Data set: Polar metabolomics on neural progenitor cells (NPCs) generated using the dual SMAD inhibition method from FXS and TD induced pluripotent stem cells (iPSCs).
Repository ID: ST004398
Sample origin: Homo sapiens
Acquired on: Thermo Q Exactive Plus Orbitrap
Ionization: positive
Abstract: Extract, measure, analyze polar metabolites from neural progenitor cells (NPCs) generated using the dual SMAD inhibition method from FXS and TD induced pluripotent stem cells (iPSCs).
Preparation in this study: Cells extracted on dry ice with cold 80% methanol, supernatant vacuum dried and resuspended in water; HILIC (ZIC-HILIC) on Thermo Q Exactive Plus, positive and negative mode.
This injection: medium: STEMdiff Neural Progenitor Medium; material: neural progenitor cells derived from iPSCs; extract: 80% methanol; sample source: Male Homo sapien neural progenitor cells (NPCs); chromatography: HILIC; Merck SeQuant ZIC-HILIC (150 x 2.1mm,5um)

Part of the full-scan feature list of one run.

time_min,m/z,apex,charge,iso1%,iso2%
13.54,74.097,6.7e6,-,-,-
13.64,131.118,1.1e6,-,-,-
13.76,131.086,1.5e6,-,-,-
13.93,88.076,3.3e6,-,-,-
14.21,72.081,1.8e6,-,-,-
14.26,74.097,6.5e6,-,-,-
14.26,88.076,3.3e6,-,-,-
14.43,74.097,5.4e6,-,-,-
14.45,88.076,3.3e6,-,-,-
14.93,74.097,6.4e6,-,-,-
15.27,88.076,3.4e6,-,-,-
15.29,74.097,6.9e6,-,-,-
15.63,74.097,6.8e6,-,-,-
15.87,74.097,7.4e6,-,-,-
16.16,74.097,7.1e6,-,-,-
16.28,74.097,7.5e6,-,-,-
